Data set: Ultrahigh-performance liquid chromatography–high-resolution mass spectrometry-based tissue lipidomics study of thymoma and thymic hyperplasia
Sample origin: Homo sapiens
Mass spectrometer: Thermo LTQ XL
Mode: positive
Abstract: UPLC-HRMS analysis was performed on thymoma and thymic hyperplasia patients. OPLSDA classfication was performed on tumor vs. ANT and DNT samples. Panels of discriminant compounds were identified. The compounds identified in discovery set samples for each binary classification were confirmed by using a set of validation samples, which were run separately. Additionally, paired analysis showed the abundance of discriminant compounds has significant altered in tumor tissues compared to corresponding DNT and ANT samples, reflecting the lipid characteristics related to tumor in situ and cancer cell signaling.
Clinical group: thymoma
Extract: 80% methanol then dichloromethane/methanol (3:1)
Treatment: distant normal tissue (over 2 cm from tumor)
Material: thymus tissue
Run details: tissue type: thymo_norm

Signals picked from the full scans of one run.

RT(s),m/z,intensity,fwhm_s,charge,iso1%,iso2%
80,634.536,1.9e4,5,1,43,-
80,105.042,1.7e4,5,-,-,-
80,745.510,1.7e4,5,1,33,-
80,227.164,1.2e4,5,-,-,-
80,683.541,1.1e4,4,-,-,-
80,523.243,8.2e3,7,-,-,-
80,966.787,8.1e3,6,1,72,-
80,250.178,7.5e3,7,-,-,-
80,191.142,7.4e3,5,-,-,-
80,706.504,7.0e3,6,-,-,-
80,308.294,6.9e3,7,-,-,-
80,667.595,6.4e3,9,-,-,-
80,226.180,6.1e3,6,-,-,-
80,399.258,5.0e3,6,-,-,-
80,313.273,4.8e3,5,-,-,-
80,483.221,4.5e3,9,-,-,-
80,122.080,4.2e3,7,-,-,-
80,445.373,4.2e3,5,-,-,-
80,607.093,4.0e3,6,-,-,-
80,618.233,3.7e3,16,-,-,-
80,664.452,3.6e3,7,-,-,-
81,386.326,7.8e4,6,1,10,-
81,686.572,6.8e4,6,1,37,5
81,348.310,5.4e4,5,1,13,-
81,549.317,3.9e4,8,1,25,-
81,415.235,3.0e4,7,1,16,-
81,401.246,2.3e4,8,1,16,-
81,545.364,2.3e4,18,1,16,-
81,364.341,1.8e4,12,1,18,-
81,406.327,1.4e4,7,-,-,-
81,685.575,1.3e4,6,-,-,-
81,196.823,1.0e4,4,-,-,-
81,331.283,1.0e4,5,-,-,-
81,488.392,8.7e3,14,-,-,-
81,714.469,6.8e3,5,-,-,-
81,453.298,6.5e3,8,-,-,-
81,198.704,5.8e3,10,-,-,-
81,769.467,5.5e3,5,-,-,-
81,163.148,5.4e3,7,-,-,-
81,612.553,5.1e3,5,-,-,-
81,340.393,5.1e3,5,-,-,-
81,209.153,5.0e3,14,-,-,-
81,709.536,4.8e3,5,-,-,-
81,920.684,4.6e3,7,1,92,-
81,158.963,4.4e3,12,-,-,-
81,813.497,4.4e3,6,-,-,-
81,916.750,4.4e3,4,-,-,-
81,296.294,3.6e3,6,-,-,-
82,527.335,6.6e4,10,1,23,-
82,461.303,1.1e4,8,-,-,-
82,258.279,7.3e3,14,-,-,-
82,430.200,7.1e3,7,-,-,-
82,565.290,5.4e3,9,-,-,-
82,902.124,5.1e3,5,-,-,-
82,354.254,5.1e3,8,-,-,-
82,753.504,5.0e3,5,-,-,-
82,635.480,4.0e3,5,-,-,-
83,714.602,2.5e4,5,1,38,-
83,198.702,5.5e3,8,-,-,-
83,876.657,4.7e3,7,-,-,-
83,879.610,4.0e3,11,-,-,-
83,592.417,3.5e3,7,3,149,-
84,320.315,1.3e4,6,-,-,-
84,607.427,5.4e3,6,-,-,-
84,428.326,5.1e3,5,-,-,-
84,713.605,4.7e3,6,-,-,-
85,563.066,7.3e3,6,3,88,-
85,832.632,5.1e3,6,1,58,-
85,857.595,4.7e3,6,2,93,-
85,577.742,4.3e3,7,3,107,-
86,316.308,9.8e3,7,2,55,-
86,615.580,9.1e3,7,1,47,-
86,835.582,6.4e3,6,2,101,-
86,350.304,5.6e3,7,-,-,-
86,476.373,5.0e3,14,-,-,-
87,130.158,4.5e4,94,-,-,-
87,429.404,2.3e4,23,1,19,-
87,813.569,7.9e3,8,2,100,-
87,788.605,6.0e3,6,1,47,-
88,606.507,3.0e4,6,1,29,-
88,558.435,1.8e4,5,1,31,-
88,351.336,1.7e4,10,1,18,-
88,678.467,9.0e3,10,1,32,-
88,628.192,7.6e3,7,1,56,-
88,548.391,5.6e3,9,3,100,-
89,436.341,5.1e4,22,-,-,-
89,791.557,1.3e4,6,2,80,-
89,426.465,1.1e4,6,1,22,-
89,744.580,5.3e3,8,-,-,-
89,533.716,5.2e3,4,3,57,-
90,769.544,1.4e4,6,2,66,-
90,510.389,8.2e3,8,1,26,-
90,519.040,4.6e3,5,-,-,-
91,379.367,5.0e4,9,1,12,-
91,466.327,1.3e4,6,1,18,-
91,275.211,3.5e3,41,-,-,-
92,117.138,7.1e4,14,-,-,-
92,747.530,1.6e4,7,2,78,-
92,700.554,5.5e3,7,1,36,-
93,632.522,1.1e4,9,1,33,-
